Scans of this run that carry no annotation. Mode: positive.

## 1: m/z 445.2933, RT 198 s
(440.2550 11); (439.7525 44); (439.2531 85); (437.7750 23); (437.2738 53);
(436.7744 100); (428.7610 14); (428.2602 37); (426.2466 6); (298.1664 6);
(276.1531 10); (254.1409 10); (243.1495 8); (221.1365 12); (210.1152 6);
(188.1016 6); (177.1109 7); (133.0844 31)

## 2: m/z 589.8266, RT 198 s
(589.8317 88); (587.8349 38); (587.3332 100); (586.8325 72); (586.3043 16);
(579.3234 23); (578.8221 46); (578.3191 50); (481.2582 14); (437.2347 18);
(393.2101 12); (349.1863 8); (305.1540 15); (261.1284 8); (195.1213 8);
(177.1116 10); (133.0850 23); (111.0434 9)

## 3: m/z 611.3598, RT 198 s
(609.8476 35); (609.3458 84); (608.8420 100); (608.3155 35); (601.8394 11);
(601.3371 17); (600.8337 39); (600.3342 65); (586.3016 9); (437.2330 11);
(393.2094 13); (331.1723 12); (261.1279 13); (243.1207 10); (239.1481 10);
(177.1094 19); (133.0848 39); (113.0579 8)

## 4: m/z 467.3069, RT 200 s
(467.3008 72); (465.2876 6); (462.2688 10); (461.7666 42); (461.2646 80);
(459.7894 14); (459.7538 8); (459.2884 61); (459.2515 15); (458.7875 100);
(456.7685 10); (450.7774 8); (450.2749 25); (307.1677 6); (232.1321 6);
(221.1368 15); (177.1116 12); (133.0858 29)

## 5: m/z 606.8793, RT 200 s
(606.8708 84); (601.3389 15); (600.8334 39); (600.3324 100); (598.8588 32);
(598.3572 44); (597.8558 93); (589.3422 12); (525.2856 10); (481.2592 17);
(437.2352 29); (393.2088 33); (349.1834 17); (305.1554 14); (283.1720 11);
(261.1299 11); (177.1108 12); (133.0851 39)

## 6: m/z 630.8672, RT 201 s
(630.8585 100); (628.8850 33); (628.3798 37); (622.8477 24); (622.3447 32);
(620.8693 11); (620.3736 14); (619.8677 27); (611.3571 8); (481.2594 8);
(437.2349 7); (393.2077 7); (349.1865 7); (305.1562 8); (283.1732 11);
(261.1281 7); (177.1098 13); (133.0848 27)

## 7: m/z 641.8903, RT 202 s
(641.8820 100); (640.3209 5); (639.8279 6); (639.3209 5); (638.8297 6);
(638.3167 6); (634.3697 4); (633.8727 12); (633.3655 12); (631.3370 5);
(481.2576 6); (437.2278 5); (349.1806 4); (305.1555 5); (287.1466 4);
(239.1516 5); (177.1122 11); (133.0847 21)

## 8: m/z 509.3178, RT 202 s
(509.3102 100); (504.2800 10); (503.7744 18); (503.2741 38); (501.7976 17);
(501.2987 31); (500.7958 72); (493.2900 5); (492.2834 12); (435.2148 7);
(391.1988 5); (349.1783 5); (318.1630 5); (241.1290 5); (221.1353 5);
(177.1096 7); (133.0853 12); (99.0426 9)

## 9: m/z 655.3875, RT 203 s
(653.8745 31); (653.3725 69); (652.8693 100); (652.3418 39); (645.3679 10);
(644.8611 16); (644.3566 26); (633.3577 8); (525.2868 10); (481.2640 9);
(371.2260 7); (349.1822 9); (331.1724 9); (327.1985 9); (283.1728 9);
(177.1120 15); (155.0671 7); (133.0839 39)

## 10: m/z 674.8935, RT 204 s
(672.9102 73); (672.4074 100); (667.3730 10); (666.8749 26); (666.3764 25);
(664.4006 26); (663.8964 36); (569.3149 12); (525.2905 19); (481.2619 20);
(437.2327 10); (375.2025 10); (349.1823 11); (261.1300 11); (217.1057 13);
(177.1108 17); (155.0694 9); (133.0850 61)

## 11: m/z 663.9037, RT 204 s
(663.8966 100); (661.8689 7); (661.3715 11); (661.3325 5); (660.8378 14);
(660.3245 7); (656.3885 7); (655.8819 8); (655.3815 11); (393.2071 6);
(375.2033 5); (349.1829 6); (305.1518 5); (287.1443 5); (239.1469 6);
(177.1135 5); (155.0687 5); (133.0846 13)

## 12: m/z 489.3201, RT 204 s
(487.3008 12); (484.2840 9); (483.7808 28); (483.2787 47); (481.7988 15);
(481.7646 16); (481.3021 28); (481.2664 15); (480.8004 100); (478.7845 14);
(472.7854 16); (472.2917 18); (210.1160 9); (196.0831 10); (177.1093 11);
(134.0865 8); (133.0840 23); (124.0777 8)

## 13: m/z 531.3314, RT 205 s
(531.3235 100); (529.2566 7); (526.2905 7); (525.7886 15); (525.2902 36);
(523.8172 13); (523.3114 32); (522.8104 52); (514.8035 7); (514.2957 7);
(481.2609 6); (479.2388 7); (241.1325 7); (221.1369 6); (177.1120 7);
(133.0859 18); (122.0670 6); (99.0415 11)

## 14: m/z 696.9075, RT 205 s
(696.8990 100); (694.9246 31); (694.4239 56); (688.8897 5); (688.3864 9);
(686.9120 4); (686.4105 10); (685.9092 12); (525.2882 11); (481.2601 8);
(437.2364 9); (393.2086 7); (349.1809 4); (305.1552 5); (287.1459 4);
(261.1305 4); (177.1108 5); (133.0845 15)

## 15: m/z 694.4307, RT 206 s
(694.4224 100); (692.9179 5); (688.8914 6); (688.3882 14); (686.4113 12);
(685.9113 21); (525.2858 11); (481.2601 9); (437.2355 7); (393.2073 7);
(349.1818 7); (331.1693 5); (283.1740 5); (261.1301 5); (239.1497 7);
(177.1111 10); (155.0679 5); (133.0853 25)

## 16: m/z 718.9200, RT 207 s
(718.9108 100); (716.9376 43); (716.4347 72); (710.9039 8); (710.3992 6);
(708.4257 10); (707.9247 15); (569.3124 5); (526.2937 5); (525.2870 7);
(482.2737 5); (481.2626 8); (437.2349 11); (393.2098 8); (375.2007 6);
(349.1823 5); (305.1551 5); (133.0849 21)

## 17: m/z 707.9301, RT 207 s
(707.9207 100); (706.3470 4); (705.8704 4); (705.3844 7); (704.8813 10);
(704.3484 7); (699.9084 6); (699.4025 5); (677.3721 3); (525.2820 3);
(481.2585 6); (437.2338 5); (327.2010 3); (221.1349 4); (181.0495 4);
(177.1110 7); (133.0856 16); (111.0434 3)

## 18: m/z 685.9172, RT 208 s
(685.9100 100); (678.3969 2); (677.8943 6); (677.3943 6); (525.2872 3);
(481.2584 4); (437.2329 4); (393.2078 2); (349.1814 2); (305.1559 3);
(287.1508 2); (283.1732 2); (239.1478 2); (221.1374 4); (177.1117 6);
(155.0699 3); (133.0847 17); (131.0707 2)

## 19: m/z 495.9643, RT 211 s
(494.2802 57); (493.9319 41); (488.9428 50); (487.2950 30); (486.9571 37);
(481.2695 27); (459.2773 28); (415.2529 42); (375.1985 25); (371.2281 32);
(327.1995 25); (287.1481 24); (283.1738 21); (239.1479 20); (221.1382 29);
(195.1205 20); (177.1121 65); (133.0847 100)

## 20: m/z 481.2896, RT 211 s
(481.2831 100); (459.2764 25); (451.9327 10); (437.2287 7); (415.2506 26);
(372.2318 8); (371.2268 24); (357.8758 7); (327.1991 26); (287.1457 7);
(283.1729 26); (239.1484 23); (221.1375 25); (199.0969 7); (195.1217 13);
(177.1107 34); (175.0947 8); (133.0853 73)

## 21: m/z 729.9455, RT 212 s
(729.9359 100); (721.9243 5); (721.4216 4); (569.3122 4); (525.2874 7);
(481.2625 7); (437.2361 4); (393.2117 5); (371.2302 3); (349.1793 6);
(305.1563 4); (287.1481 3); (261.1299 3); (221.1379 3); (177.1108 5);
(137.0608 3); (133.0852 16); (113.0606 3)

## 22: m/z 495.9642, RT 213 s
(495.9579 100); (488.9426 10); (481.2751 14); (459.2791 21); (415.2515 19);
(375.1996 9); (371.2260 18); (343.2022 10); (331.1752 9); (327.1982 18);
(287.1479 11); (283.1739 22); (265.1628 9); (239.1477 19); (221.1382 13);
(195.1213 15); (177.1113 35); (133.0849 77)

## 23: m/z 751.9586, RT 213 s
(751.9482 100); (743.9305 3); (743.4298 5); (569.3163 4); (525.2867 7);
(481.2611 5); (463.2491 5); (438.2375 3); (437.2358 5); (393.2052 6);
(371.2305 4); (349.1801 5); (331.1707 5); (287.1457 3); (283.1750 4);
(177.1105 7); (175.0943 3); (133.0852 20)

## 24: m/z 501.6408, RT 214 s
(496.9623 22); (496.2857 100); (495.9575 96); (494.2814 22); (488.9398 19);
(481.2596 56); (459.2826 49); (437.2320 39); (415.2504 29); (393.2074 30);
(371.2251 30); (327.1975 22); (265.1664 24); (261.1307 27); (221.1377 20);
(195.1203 20); (177.1102 60); (133.0850 79)

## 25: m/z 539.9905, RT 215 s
(538.3088 62); (537.9564 26); (536.9946 31); (536.6596 31); (532.9691 29);
(532.6328 28); (503.3027 31); (459.2782 38); (416.2508 28); (415.2472 45);
(371.2254 68); (327.2004 33); (283.1728 44); (239.1448 22); (221.1365 41);
(195.1216 22); (177.1119 45); (133.0850 100)

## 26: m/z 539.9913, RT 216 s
(538.3098 100); (537.9585 21); (536.9970 34); (536.6619 37); (533.3010 23);
(532.9669 44); (532.6335 39); (531.3187 25); (530.9852 36); (525.2870 21);
(481.2645 23); (459.2804 23); (437.2377 19); (415.2518 27); (371.2264 22);
(283.1740 22); (177.1112 37); (133.0852 92)

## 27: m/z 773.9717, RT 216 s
(773.9610 100); (765.4470 5); (657.3792 4); (569.3130 5); (525.2889 6);
(481.2687 7); (437.2266 4); (393.2105 7); (349.1810 5); (327.2017 4);
(305.1559 7); (283.1729 7); (221.1342 4); (177.1110 10); (175.0963 4);
(134.0882 9); (133.0857 18); (111.0437 5)

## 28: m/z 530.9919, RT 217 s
(530.9845 100); (529.3069 15); (525.9741 15); (525.6393 40); (525.3034 30);
(523.9695 23); (523.6345 23); (518.2969 12); (503.3029 14); (459.2802 14);
(437.2322 18); (415.2485 15); (393.2071 18); (305.1607 14); (283.1737 15);
(265.1632 16); (239.1439 16); (133.0852 37)

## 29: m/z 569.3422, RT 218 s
(567.6641 63); (567.3074 27); (566.3446 44); (566.0124 32); (562.3180 19);
(561.9828 22); (560.6692 26); (560.3350 19); (503.3048 27); (481.2616 24);
(415.2527 25); (371.2262 30); (327.2000 27); (309.1899 21); (283.1736 23);
(265.1645 24); (177.1114 53); (133.0855 100)

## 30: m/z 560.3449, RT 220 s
(558.6607 38); (557.9609 23); (555.6609 27); (555.3312 43); (554.9937 58);
(554.6583 66); (547.3190 23); (525.2915 43); (503.3051 35); (482.2661 23);
(481.2657 46); (415.2499 25); (393.2110 31); (327.1992 45); (287.1466 24);
(283.1714 41); (177.1109 44); (133.0851 100)

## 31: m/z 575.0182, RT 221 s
(573.3340 40); (569.9965 24); (569.6656 25); (569.3206 72); (568.3270 33);
(567.9948 52); (567.6631 58); (566.0105 25); (561.9895 26); (525.2885 48);
(481.2644 39); (459.2773 25); (437.2379 52); (349.1835 26); (305.1555 25);
(239.1494 34); (177.1119 44); (133.0845 100)

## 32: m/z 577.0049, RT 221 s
(576.9970 63); (575.3395 100); (575.0080 96); (570.3429 12); (570.0037 14);
(569.6666 32); (569.3236 42); (567.9893 15); (525.2932 18); (481.2591 23);
(437.2351 19); (371.2247 13); (349.1866 13); (283.1726 14); (239.1491 12);
(221.1353 14); (177.1097 18); (133.0857 39)

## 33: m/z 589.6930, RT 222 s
(588.0087 100); (584.6698 20); (584.3345 50); (584.0054 42); (582.6710 30);
(582.3354 45); (581.9869 20); (581.0198 27); (576.6555 20); (575.0051 25);
(569.3153 25); (525.2881 29); (481.2608 39); (393.2049 26); (327.1958 22);
(221.1394 20); (177.1120 38); (133.0835 51)

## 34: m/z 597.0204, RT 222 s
(595.3609 100); (592.0033 21); (591.6797 28); (591.3406 48); (590.3513 36);
(590.0157 20); (589.6882 48); (569.3109 30); (525.2892 24); (481.2601 41);
(415.2535 23); (393.2113 19); (327.2035 31); (283.1761 19); (239.1487 21);
(221.1392 34); (177.1096 28); (133.0842 84)

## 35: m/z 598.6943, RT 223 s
(598.6866 100); (597.0120 37); (596.6608 9); (596.3577 9); (596.0292 10);
(595.6943 19); (595.3624 20); (591.3442 8); (589.6918 7); (481.2594 7);
(459.2794 7); (371.2236 7); (349.1831 8); (327.1968 9); (239.1488 7);
(221.1410 9); (177.1105 15); (133.0851 45)

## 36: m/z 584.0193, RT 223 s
(584.0120 100); (582.3439 9); (581.3571 7); (580.6721 9); (547.3320 14);
(525.2831 9); (503.3045 11); (459.2794 11); (445.9289 10); (415.2565 12);
(371.2284 11); (327.2003 19); (283.1734 11); (265.1602 12); (221.1374 14);
(177.1129 21); (133.0856 24); (117.0896 8)

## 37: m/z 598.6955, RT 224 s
(598.6870 100); (596.6561 12); (595.7021 12); (595.3589 12); (593.3388 13);
(503.3091 14); (459.2781 12); (415.2505 22); (371.2242 14); (331.1672 12);
(327.1982 12); (283.1789 26); (221.1373 16); (178.1105 15); (177.1114 23);
(175.0924 11); (137.0566 15); (133.0856 54)

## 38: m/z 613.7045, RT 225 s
(613.6964 100); (612.0212 22); (611.6845 16); (611.3418 10); (611.0887 8);
(611.0385 9); (610.8522 9); (610.0368 11); (569.3133 12); (525.2882 16);
(503.3127 8); (371.2263 12); (309.1873 8); (283.1727 14); (239.1478 8);
(221.1360 15); (177.1111 34); (133.0853 21)

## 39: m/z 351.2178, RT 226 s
(351.2137 100); (349.1964 16); (349.1655 6); (349.1360 7); (332.2618 6);
(317.2009 7); (290.1525 7); (289.1002 6); (225.1397 6); (225.1129 9);
(217.0723 9); (211.9822 6); (210.1193 7); (196.0987 7); (193.1006 6);
(171.1002 6); (147.0982 7); (103.0749 6)

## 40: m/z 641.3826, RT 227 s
(641.3741 50); (639.7219 53); (639.3851 100); (638.3404 28); (635.3568 25);
(634.3736 34); (633.7045 37); (613.3334 33); (611.3173 24); (569.3188 34);
(481.2585 46); (437.2298 36); (397.2434 29); (265.1630 24); (201.1209 25);
(195.1244 25); (177.1118 32); (133.0849 76)

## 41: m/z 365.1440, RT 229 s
(363.2115 61); (363.1778 51); (345.0115 49); (318.0586 56); (303.1936 49);
(284.0017 49); (267.1126 49); (243.0927 93); (225.0742 54); (209.1637 49);
(203.1520 49); (197.1498 51); (173.1557 54); (167.0725 100); (163.1131 51);
(145.0749 59); (139.1078 51); (97.0634 66)

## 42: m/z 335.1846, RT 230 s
(335.1821 100); (333.1645 7); (320.0934 7); (319.1781 7); (308.0579 8);
(297.2154 7); (291.1083 11); (284.0619 9); (259.1212 8); (247.1057 10);
(221.0773 8); (209.0946 7); (205.1233 7); (191.9586 7); (184.0750 7);
(109.0656 10); (106.0328 7); (96.0865 7)

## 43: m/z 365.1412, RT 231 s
(363.1789 100); (347.2047 56); (346.2034 62); (329.1956 56); (314.6919 56);
(305.1684 56); (303.1884 71); (267.2717 62); (249.1539 56); (243.1041 62);
(229.1579 59); (207.1013 59); (191.1056 56); (174.1171 65); (163.0723 56);
(157.0958 76); (121.0422 56); (105.0686 59)

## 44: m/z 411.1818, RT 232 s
(293.2116 5); (218.0851 16); (217.0825 100)

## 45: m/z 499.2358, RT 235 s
(485.8678 10); (485.6926 10); (481.6873 9); (465.3088 14); (459.6864 11);
(383.0060 10); (378.0805 9); (332.7328 11); (297.2049 11); (273.1082 10);
(262.1113 11); (261.1071 100); (261.0385 11); (258.1811 10); (242.1366 9);
(133.0862 14); (120.0533 11); (101.0563 10)

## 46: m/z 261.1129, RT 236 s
(259.0976 89); (251.0373 96); (222.0362 70); (214.1095 70); (209.1512 78);
(206.1041 78); (204.9725 85); (201.1253 78); (175.1207 70); (163.1076 74);
(143.9946 81); (134.0682 100); (120.9745 70); (113.9783 74); (110.9745 63);
(107.0712 93)

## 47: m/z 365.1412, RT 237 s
(363.1749 85); (347.2345 100); (328.1577 62); (304.1899 62); (257.0517 59);
(249.1383 59); (223.1129 68); (218.0813 62); (193.1311 71); (171.0093 65);
(169.1244 68); (168.0994 59); (165.0741 59); (151.1087 59); (125.0582 71);
(112.9893 56); (107.0856 59); (105.0687 56)

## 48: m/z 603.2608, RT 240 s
(601.7158 10); (558.8542 12); (431.2648 10); (417.2722 10); (395.2421 12);
(366.1402 53); (365.1824 15); (365.1343 100); (361.1302 9); (288.1680 10);
(285.1620 10); (261.1089 20); (259.8163 10); (203.1094 12); (155.0665 13);
(131.0877 9); (124.0796 10); (114.0993 10)

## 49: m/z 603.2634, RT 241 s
(601.2842 14); (549.3400 9); (536.9225 8); (509.8077 8); (468.1612 9);
(424.6923 10); (421.9108 8); (367.1343 17); (366.1381 31); (365.1357 100);
(364.1705 12); (296.1699 7); (281.1175 8); (275.1757 9); (261.1101 27);
(232.1260 8); (200.1059 8); (168.1046 9)

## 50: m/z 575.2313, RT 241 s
(572.5198 10); (538.3932 8); (465.2491 8); (455.1921 9); (406.2311 8);
(398.2479 9); (367.7075 11); (365.1272 16); (338.1037 18); (337.1867 9);
(337.1039 100); (301.0943 8); (262.1177 10); (261.1085 49); (211.1321 10);
(209.1521 8); (112.9935 8); (105.0666 8)

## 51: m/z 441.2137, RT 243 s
(441.2081 100); (439.2397 4); (425.3118 10); (423.2143 4); (381.2157 3);
(369.1574 3); (362.6732 4); (283.0707 3); (277.2141 3); (234.1750 3);
(233.1681 4); (203.0300 3); (186.1090 3); (176.1376 3); (175.1311 5);
(155.1055 3); (135.0806 3); (117.0899 5)

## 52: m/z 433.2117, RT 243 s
(414.2236 29); (401.2155 52); (390.1820 18); (389.1832 30); (277.2185 20);
(261.1060 29); (231.1151 30); (218.1075 29); (217.1050 41); (211.1349 18);
(201.1119 41); (173.0854 23); (168.0117 18); (155.0691 100); (151.1110 19);
(133.1007 30); (111.0437 65); (99.0438 28)

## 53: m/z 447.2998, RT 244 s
(433.2073 100); (431.1988 20); (430.1509 9); (414.2163 22); (413.2133 11);
(411.2671 8); (389.1681 12); (248.1351 8); (243.1452 14); (230.1673 8);
(201.1112 8); (189.0576 8); (187.0650 7); (178.0241 7); (173.1295 10);
(161.0956 8); (155.0715 12); (111.0450 12)

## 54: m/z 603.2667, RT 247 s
(600.4232 7); (599.6780 7); (569.3014 10); (366.1387 18); (365.1365 100);
(324.1858 8); (306.1586 9); (272.0346 7); (262.1112 13); (261.1104 20);
(214.0450 7); (207.0495 8); (183.1130 11); (162.0910 7); (155.0985 9);
(133.0862 7); (121.0245 7); (105.0726 9)

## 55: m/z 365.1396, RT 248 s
(363.2132 100); (363.1766 40); (363.1310 48); (357.2227 55); (327.2108 50);
(301.1685 68); (265.2343 48); (261.1028 53); (212.1501 50); (202.1075 48);
(199.0917 63); (178.0876 55); (160.9163 53); (153.1266 48); (143.1107 50);
(139.1147 48); (105.0340 48)

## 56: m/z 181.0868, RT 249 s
(174.0513 5); (163.1432 5); (159.9693 8); (157.0495 9); (151.0669 5);
(147.0787 5); (140.0403 16); (139.0385 100); (138.9997 5); (125.0624 5);
(123.0804 6); (121.0252 24); (105.0665 6); (105.0323 14); (101.9475 5);
(95.0853 5); (95.0469 15); (94.0394 5)

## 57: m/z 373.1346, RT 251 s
(359.2284 34); (355.2077 57); (354.2679 33); (343.0770 100); (335.2492 36);
(330.0546 34); (329.1559 36); (327.0524 60); (315.0869 46); (298.0522 36);
(290.2032 34); (285.0319 36); (194.1269 37); (194.1048 33); (167.1161 36);
(155.1432 34); (153.0170 37); (99.0434 36)

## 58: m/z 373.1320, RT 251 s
(373.1266 100); (358.0962 13); (356.1188 7); (343.0890 9); (327.0444 6);
(315.0873 11); (299.0571 6); (284.2025 6); (252.0399 6); (250.1905 6);
(247.1682 6); (229.1097 6); (199.0160 6); (185.1165 7); (153.0149 6);
(133.0296 6); (131.0853 6); (110.0992 6)

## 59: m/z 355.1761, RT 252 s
(353.2247 100); (345.1036 27); (273.0886 21); (267.1139 23); (244.1051 20);
(243.1308 20); (241.1940 20); (216.1242 22); (215.1248 22); (215.0704 20);
(211.0903 66); (193.0840 25); (187.0378 20); (154.0013 22); (139.1147 22);
(139.0749 22); (116.0679 25); (107.0609 25)

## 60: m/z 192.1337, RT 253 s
(192.1360 100); (167.9734 5); (162.0583 6); (148.1126 5); (135.1140 6);
(132.0910 6); (120.0490 11); (119.0480 40); (118.0628 6); (109.0240 6);
(100.0734 6); (91.0528 10)

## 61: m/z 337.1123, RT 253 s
(335.1743 93); (322.1631 51); (319.6842 58); (317.1724 49); (312.9166 46);
(304.6717 58); (303.1640 100); (271.2026 51); (251.1757 46); (212.0371 56);
(202.1188 63); (194.0909 56); (192.0714 70); (153.0971 58); (149.0504 49);
(146.1015 46); (127.0760 46); (119.0620 51)

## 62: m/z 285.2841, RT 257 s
(283.1706 9); (265.1535 13); (248.2321 8); (243.2362 10); (215.1936 9);
(201.1806 8); (189.1268 13); (160.0651 9); (159.1330 8); (149.1300 8);
(147.0847 11); (133.0656 20); (132.0537 8); (131.1056 9); (111.1162 10);
(109.0564 8); (108.0500 12); (107.0481 100)

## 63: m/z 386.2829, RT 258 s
(347.2343 59); (282.2403 57); (266.1645 51); (263.1114 61); (236.0939 51);
(211.1331 49); (204.1487 65); (199.0946 51); (182.0897 100); (148.0884 53);
(147.0957 47); (123.0365 55); (116.0679 47); (109.1009 75); (109.0760 67);
(106.0819 49); (95.0862 49); (91.0521 47)

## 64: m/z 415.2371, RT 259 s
(415.2315 100); (413.2477 5); (398.2245 6); (397.2194 17); (381.2572 4);
(379.2416 4); (303.8568 4); (294.1896 3); (228.1282 6); (227.1257 26);
(213.1068 4); (190.1123 5); (189.1120 10); (172.1015 5); (171.0996 24);
(153.0924 5); (125.0952 11); (107.0834 7)

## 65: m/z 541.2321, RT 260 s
(523.2751 51); (509.4886 44); (507.5145 47); (407.7223 38); (368.2297 36);
(292.8441 39); (254.1468 38); (219.0892 36); (199.1209 83); (181.1064 36);
(181.0849 39); (177.1090 100); (146.0960 36); (144.0732 36); (142.0471 41);
(133.0848 73); (117.0711 36); (102.0691 38)

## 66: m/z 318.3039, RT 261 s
(318.3000 100); (300.2253 7); (275.1590 5); (264.1184 5); (261.0706 6);
(260.1243 6); (211.0800 6); (199.2011 6); (189.1099 7); (187.0758 6);
(171.1365 6); (171.0793 7); (152.9495 6); (136.0180 5); (135.1083 5);
(125.1070 5); (105.0727 6); (102.0902 5)

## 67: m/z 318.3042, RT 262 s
(318.3003 100); (299.1927 5); (298.2683 5); (278.1317 5); (265.0950 5);
(260.0949 5); (257.1630 6); (253.2437 5); (247.0805 5); (237.0986 7);
(229.1306 5); (201.0868 5); (191.1027 7); (183.0728 9); (157.0857 6);
(150.0683 6); (117.0681 6)

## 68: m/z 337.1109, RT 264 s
(335.2237 100); (335.1911 64); (335.1404 47); (289.1847 53); (263.2146 58);
(219.0187 53); (195.1282 53); (177.1365 69); (175.0391 61); (172.1342 58);
(171.1002 53); (164.1175 56); (151.1110 67); (139.1124 53); (132.0843 61);
(131.0876 78); (105.0320 58)

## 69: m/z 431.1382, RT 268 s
(431.1328 100); (429.2453 8); (401.0837 12); (386.0585 5); (358.0678 5);
(355.0743 4); (343.0434 7); (341.0666 9); (340.0570 5); (329.0635 8);
(325.0293 4); (315.0472 4); (287.0574 16); (285.0754 5); (245.1281 5);
(231.1213 4); (201.0997 6); (125.0959 5)

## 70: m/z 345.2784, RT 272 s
(227.2185 15); (226.2153 100); (163.0740 14); (105.0335 6)

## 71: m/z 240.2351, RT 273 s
(240.2315 100); (233.0903 8); (231.1113 9); (224.1118 10); (223.1365 6);
(207.1324 6); (205.1177 7); (192.9157 6); (181.0851 7); (164.0755 7);
(163.0748 32); (121.0642 7); (117.0876 6); (111.1120 7); (109.0968 7);
(106.0430 7); (105.0306 17); (97.1085 9)

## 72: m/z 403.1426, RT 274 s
(403.1371 100); (401.2297 5); (371.1006 3); (357.0579 6); (353.0597 3);
(330.0738 6); (329.0688 4); (315.0445 5); (298.0778 3); (293.0485 3);
(287.0509 3); (283.0573 4); (269.0418 4); (256.0701 4); (241.0420 3);
(237.0540 3); (165.0558 3); (135.0414 3)

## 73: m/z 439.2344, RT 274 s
(439.2283 100); (410.2516 9); (401.2649 11); (400.2898 8); (387.2043 9);
(379.2414 9); (325.2037 9); (306.0894 10); (289.1848 10); (275.1690 9);
(241.0675 8); (239.1421 8); (205.1233 9); (195.1338 9); (168.0581 8);
(157.1207 8); (137.0938 8); (129.0312 11)

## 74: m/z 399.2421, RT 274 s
(399.2383 100); (357.0528 23); (329.0708 25); (315.0443 26); (311.0472 21);
(308.0928 20); (300.0705 21); (297.0337 26); (287.0585 43); (284.0744 34);
(280.0351 27); (269.1472 20); (229.0797 22); (178.0652 20); (171.1002 25);
(155.1061 20); (133.0984 20); (123.0475 21)

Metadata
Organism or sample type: Homo sapiens
Mass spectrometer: maXis
Preparation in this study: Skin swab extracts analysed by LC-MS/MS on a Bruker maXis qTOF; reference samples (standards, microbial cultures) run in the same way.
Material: skin swab
Data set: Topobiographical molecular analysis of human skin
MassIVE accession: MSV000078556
